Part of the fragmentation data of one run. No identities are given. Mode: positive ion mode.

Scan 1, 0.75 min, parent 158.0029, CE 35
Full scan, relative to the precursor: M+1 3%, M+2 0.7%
107.062: 29; 117.013: 100

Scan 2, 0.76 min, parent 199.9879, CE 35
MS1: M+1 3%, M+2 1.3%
74.156: 6; 158.973: 100

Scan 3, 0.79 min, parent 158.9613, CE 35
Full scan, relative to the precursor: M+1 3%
97.010: 98; 98.064: 5; 107.052: 26; 115.002: 16
116.151: 7; 117.012: 100; 118.004: 9; 128.977: 7

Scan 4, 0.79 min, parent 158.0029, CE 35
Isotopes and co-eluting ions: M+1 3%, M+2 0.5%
107.028: 28; 117.054: 100

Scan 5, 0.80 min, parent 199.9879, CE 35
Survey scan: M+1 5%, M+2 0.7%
158.966: 100

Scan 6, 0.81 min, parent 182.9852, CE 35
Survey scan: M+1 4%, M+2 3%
139.089: 5; 141.942: 100

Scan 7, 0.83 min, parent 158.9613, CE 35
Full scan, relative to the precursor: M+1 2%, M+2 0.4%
97.043: 91; 98.047: 4; 107.027: 26; 115.025: 15
116.106: 5; 117.024: 100; 118.016: 9; 129.004: 8

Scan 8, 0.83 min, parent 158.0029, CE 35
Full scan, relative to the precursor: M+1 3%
107.051: 27; 117.032: 100

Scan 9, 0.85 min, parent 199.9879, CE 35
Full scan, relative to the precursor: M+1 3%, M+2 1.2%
158.944: 100

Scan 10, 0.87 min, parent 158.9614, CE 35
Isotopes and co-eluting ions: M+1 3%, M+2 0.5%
97.040: 92; 107.042: 25; 115.016: 16; 116.031: 6
117.040: 100; 117.989: 8; 128.938: 8

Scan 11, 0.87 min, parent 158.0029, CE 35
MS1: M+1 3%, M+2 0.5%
107.035: 27; 117.061: 100

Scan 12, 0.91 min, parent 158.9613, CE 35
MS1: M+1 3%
97.027: 94; 98.055: 5; 107.086: 31; 115.021: 18
116.992: 100; 117.997: 9; 128.957: 7

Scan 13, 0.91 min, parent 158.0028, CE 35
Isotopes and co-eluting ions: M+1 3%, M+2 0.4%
107.045: 27; 117.032: 100

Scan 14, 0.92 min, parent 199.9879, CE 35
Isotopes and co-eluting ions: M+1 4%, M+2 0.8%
158.976: 100

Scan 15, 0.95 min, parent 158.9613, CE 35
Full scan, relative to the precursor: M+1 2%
97.029: 94; 98.043: 4; 107.003: 27; 115.000: 15
116.103: 8; 117.041: 100; 118.040: 8; 128.975: 7

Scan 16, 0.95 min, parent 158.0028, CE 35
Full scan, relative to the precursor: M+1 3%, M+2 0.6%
107.027: 28; 116.991: 100

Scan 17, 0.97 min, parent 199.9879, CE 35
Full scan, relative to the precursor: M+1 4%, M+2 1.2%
158.997: 100

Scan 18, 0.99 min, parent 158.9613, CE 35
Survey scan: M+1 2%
97.036: 99; 107.058: 28; 115.022: 18; 117.022: 100
118.063: 10; 128.967: 9

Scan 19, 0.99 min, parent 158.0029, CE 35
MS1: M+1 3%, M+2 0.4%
107.039: 28; 117.009: 100

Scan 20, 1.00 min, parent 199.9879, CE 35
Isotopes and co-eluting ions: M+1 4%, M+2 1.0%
158.940: 100

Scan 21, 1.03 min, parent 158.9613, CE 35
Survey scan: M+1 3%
97.054: 96; 107.044: 25; 115.001: 17; 116.064: 9
117.025: 100; 117.993: 8; 129.053: 8

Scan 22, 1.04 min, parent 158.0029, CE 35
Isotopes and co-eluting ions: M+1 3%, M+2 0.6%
107.055: 27; 117.023: 100

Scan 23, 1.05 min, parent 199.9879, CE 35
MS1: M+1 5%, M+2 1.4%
158.958: 100

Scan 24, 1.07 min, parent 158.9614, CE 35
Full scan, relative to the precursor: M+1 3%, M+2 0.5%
97.029: 99; 98.031: 4; 107.021: 25; 115.016: 16
116.049: 5; 117.039: 100; 118.045: 9; 128.973: 7

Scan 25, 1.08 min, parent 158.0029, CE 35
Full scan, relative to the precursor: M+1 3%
107.012: 25; 116.998: 100

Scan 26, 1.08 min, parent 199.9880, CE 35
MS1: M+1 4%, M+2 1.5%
74.218: 6; 158.943: 100

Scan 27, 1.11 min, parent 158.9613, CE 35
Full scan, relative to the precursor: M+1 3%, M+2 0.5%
97.008: 100; 98.071: 5; 107.017: 25; 115.009: 16
116.067: 7; 117.041: 100; 118.064: 9; 128.980: 7

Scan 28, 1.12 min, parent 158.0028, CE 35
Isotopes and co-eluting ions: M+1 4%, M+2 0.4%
107.046: 28; 117.006: 100

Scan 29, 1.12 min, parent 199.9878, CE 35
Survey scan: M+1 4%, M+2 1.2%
158.952: 100

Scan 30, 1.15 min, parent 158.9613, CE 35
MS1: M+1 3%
97.011: 94; 98.028: 5; 107.026: 27; 115.010: 16
116.083: 9; 117.037: 100; 118.022: 9; 129.013: 7

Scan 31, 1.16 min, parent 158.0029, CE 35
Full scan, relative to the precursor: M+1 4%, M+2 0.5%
107.055: 27; 117.003: 100

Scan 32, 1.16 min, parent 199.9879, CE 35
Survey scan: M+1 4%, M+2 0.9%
158.973: 100; 176.832: 4

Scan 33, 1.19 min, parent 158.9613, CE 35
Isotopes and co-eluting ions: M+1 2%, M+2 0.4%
97.039: 99; 98.032: 4; 107.002: 27; 115.043: 16
117.046: 100; 117.994: 8; 129.072: 9

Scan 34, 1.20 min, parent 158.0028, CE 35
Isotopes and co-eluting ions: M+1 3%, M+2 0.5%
107.041: 27; 117.065: 100

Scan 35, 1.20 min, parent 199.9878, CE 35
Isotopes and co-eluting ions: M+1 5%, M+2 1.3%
158.979: 100

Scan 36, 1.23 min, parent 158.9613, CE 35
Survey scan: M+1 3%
97.043: 100; 107.033: 26; 114.989: 16; 116.121: 8
117.009: 95; 117.984: 8; 128.983: 8

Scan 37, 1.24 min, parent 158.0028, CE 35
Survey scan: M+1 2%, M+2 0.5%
107.057: 27; 117.029: 100

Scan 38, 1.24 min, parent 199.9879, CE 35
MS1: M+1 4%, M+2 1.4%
158.979: 100

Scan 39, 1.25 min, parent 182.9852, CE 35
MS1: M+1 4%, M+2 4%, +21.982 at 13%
138.976: 5; 141.961: 100

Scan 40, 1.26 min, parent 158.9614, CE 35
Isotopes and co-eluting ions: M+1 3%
97.039: 98; 98.072: 4; 107.005: 28; 115.033: 16
116.076: 8; 117.073: 100; 118.010: 8; 128.969: 7

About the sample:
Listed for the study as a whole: Physcomitrium patens, blank sample
Acquired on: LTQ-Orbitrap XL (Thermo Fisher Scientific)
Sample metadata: treatment: 18O treatment; organism: Physcomitrium patens; tissue: gametophore
Study: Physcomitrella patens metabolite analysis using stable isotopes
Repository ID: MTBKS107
